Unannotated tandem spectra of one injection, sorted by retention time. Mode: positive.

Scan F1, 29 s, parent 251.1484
[173.091, 8],[161.043, 6],[148.049, 5],[110.050, 15],[109.034, 6],[108.047, 12],[108.028, 4],[94.027, 15],[93.029, 43],[91.035, 4],[84.046, 2],[83.046, 52],[82.040, 66],[81.946, 7],[81.031, 39],[80.035, 6],[79.020, 2],[77.026, 7],[70.054, 39],[69.036, 10],[68.038, 9],[66.024, 24],[65.029, 11],[57.046, 6],[56.936, 10],[56.040, 100],[55.926, 16],[55.035, 11],[54.025, 44],[53.031, 15],[52.010, 7]

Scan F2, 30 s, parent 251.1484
[136.008, 6],[133.056, 6],[132.069, 10],[118.050, 9],[108.991, 12],[107.042, 11],[105.046, 9],[105.028, 22],[95.959, 6],[94.038, 8],[94.019, 17],[93.031, 34],[91.045, 6],[89.031, 7],[83.050, 58],[82.042, 44],[81.037, 25],[80.053, 7],[80.038, 9],[78.022, 15],[77.029, 15],[70.056, 18],[70.041, 19],[68.040, 22],[68.026, 10],[66.025, 22],[57.051, 7],[56.042, 100],[56.000, 7],[55.927, 26],[55.035, 21],[55.011, 8],[54.978, 16],[54.026, 88],[53.030, 24],[51.016, 14]

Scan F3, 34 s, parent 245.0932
[216.047, 5],[199.040, 2],[167.047, 3],[156.058, 3],[142.027, 2],[140.035, 4],[130.045, 2],[129.049, 3],[128.048, 3],[125.055, 3],[119.047, 2],[118.046, 4],[117.041, 8],[116.048, 3],[107.059, 2],[103.042, 7],[94.030, 10],[93.043, 4],[93.031, 2],[91.041, 4],[89.024, 7],[87.915, 7],[85.991, 5],[81.023, 2],[80.039, 11],[77.027, 29],[72.926, 10],[72.043, 7],[71.052, 3],[70.056, 100],[68.039, 2],[66.021, 3],[56.956, 2],[56.040, 13],[55.927, 2],[55.008, 6]

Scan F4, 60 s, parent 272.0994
[205.057, 33],[185.054, 56],[182.063, 17],[181.070, 20],[169.059, 32],[168.049, 17],[155.058, 47],[154.046, 55],[151.040, 16],[145.033, 5],[141.035, 20],[140.037, 51],[129.036, 28],[128.042, 17],[127.042, 35],[126.022, 78],[117.050, 25],[115.046, 100],[109.041, 20],[105.062, 39],[95.057, 17],[91.045, 23],[81.060, 61],[78.039, 69],[77.028, 17],[70.059, 37],[66.035, 39]

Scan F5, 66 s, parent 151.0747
[91.040, 8],[79.045, 9],[77.030, 44],[68.989, 10],[68.003, 6],[67.916, 3],[67.035, 16],[65.955, 24],[65.031, 36],[64.023, 12],[63.014, 15],[62.010, 14],[53.034, 9],[52.020, 37],[51.016, 100],[50.009, 5]

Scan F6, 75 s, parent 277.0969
[230.081, 12],[229.073, 9],[228.062, 12],[219.090, 11],[217.072, 7],[206.082, 20],[205.075, 25],[202.062, 8],[193.082, 11],[179.052, 7],[176.058, 14],[169.074, 33],[168.066, 24],[167.062, 17],[155.061, 11],[154.064, 20],[152.056, 8],[142.055, 9],[141.058, 18],[140.046, 52],[139.051, 13],[129.053, 10],[128.048, 34],[127.052, 12],[117.060, 7],[116.054, 14],[115.053, 100],[114.045, 8],[113.043, 8],[101.041, 16],[81.032, 37],[68.996, 10],[65.036, 8],[55.016, 14],[53.039, 21],[51.020, 8]

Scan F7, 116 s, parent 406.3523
[184.052, 4],[136.914, 2],[119.056, 3],[110.964, 2],[100.099, 3],[100.067, 5],[89.050, 5],[88.066, 4],[86.085, 9],[84.069, 6],[81.059, 6],[72.073, 8],[71.062, 2],[71.037, 3],[70.057, 100],[69.062, 3],[68.042, 6],[66.036, 3],[59.061, 2],[58.057, 11],[57.063, 33],[56.042, 10],[55.047, 5]

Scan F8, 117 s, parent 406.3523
[230.977, 2],[168.156, 2],[132.068, 2],[120.029, 5],[114.081, 3],[109.068, 5],[104.034, 6],[102.076, 2],[88.063, 4],[84.071, 7],[83.063, 1],[78.965, 2],[71.080, 2],[70.088, 6],[70.057, 100],[69.061, 3],[68.041, 10],[58.058, 8],[57.063, 22],[56.043, 10],[55.047, 7],[55.034, 2],[53.032, 7]

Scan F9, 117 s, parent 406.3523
[377.967, 3],[357.859, 17],[355.739, 2],[284.247, 6],[137.067, 5],[115.043, 3],[114.077, 8],[112.099, 9],[110.051, 3],[106.054, 2],[102.077, 9],[98.089, 10],[89.052, 6],[88.065, 11],[86.084, 5],[84.071, 10],[77.026, 5],[71.066, 3],[70.057, 100],[68.040, 5],[58.066, 19],[58.058, 29],[57.063, 86],[56.044, 17],[55.048, 24],[55.036, 11]

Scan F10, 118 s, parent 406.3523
[332.072, 5],[170.039, 4],[112.099, 13],[110.049, 15],[103.028, 7],[102.079, 14],[100.067, 5],[88.062, 21],[86.083, 11],[84.072, 13],[71.081, 7],[70.057, 100],[68.039, 13],[67.032, 23],[66.967, 3],[65.031, 4],[61.021, 3],[58.059, 11],[57.063, 82],[56.052, 17],[55.044, 7]

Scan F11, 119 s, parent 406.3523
[332.000, 18],[220.048, 19],[196.056, 10],[194.051, 16],[189.960, 23],[184.075, 14],[180.061, 9],[158.067, 39],[133.073, 15],[130.059, 14],[128.048, 11],[119.035, 30],[115.039, 17],[110.050, 14],[108.066, 28],[98.085, 39],[95.047, 8],[92.045, 60],[88.067, 61],[85.015, 16],[84.069, 8],[79.048, 16],[75.057, 24],[72.073, 24],[71.957, 16],[71.076, 34],[71.039, 26],[70.057, 100],[70.020, 11],[69.064, 31],[68.040, 29],[67.049, 13],[65.029, 24],[58.060, 73],[57.063, 86],[55.035, 13]

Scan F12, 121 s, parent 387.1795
[199.080, 1],[154.054, 1],[130.048, 1],[119.037, 2],[106.061, 3],[105.059, 100],[105.027, 1],[104.046, 4],[103.043, 20],[91.045, 3],[83.051, 2],[80.047, 2],[79.046, 37],[78.033, 6],[77.031, 39],[70.055, 1],[65.030, 2],[55.048, 2],[53.032, 4],[51.018, 4]

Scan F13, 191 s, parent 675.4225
[593.257, 5],[496.259, 16],[452.258, 25],[285.110, 54],[236.162, 22],[174.123, 100],[135.077, 33],[129.054, 66],[121.100, 84],[121.062, 72],[119.081, 51],[119.049, 65],[115.052, 7],[93.070, 71],[70.062, 46],[69.032, 42],[58.076, 78]

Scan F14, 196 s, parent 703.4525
[703.451, 23],[529.336, 25],[450.157, 5],[432.277, 40],[411.264, 14],[376.150, 34],[255.095, 37],[239.145, 8],[239.115, 38],[217.067, 10],[198.100, 22],[193.078, 21],[181.072, 32],[174.137, 39],[147.088, 62],[135.078, 48],[119.083, 68],[108.091, 9],[105.068, 31],[102.123, 34],[85.028, 36],[83.047, 100],[69.032, 15],[59.030, 18]

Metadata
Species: Antarctic bacteria
Acquired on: Agilent QTOF
Preparation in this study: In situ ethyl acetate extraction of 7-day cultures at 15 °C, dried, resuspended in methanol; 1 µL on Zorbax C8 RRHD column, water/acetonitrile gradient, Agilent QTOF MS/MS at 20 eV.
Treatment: lipopolysaccharide (LPS)
Medium: M2
Dataset: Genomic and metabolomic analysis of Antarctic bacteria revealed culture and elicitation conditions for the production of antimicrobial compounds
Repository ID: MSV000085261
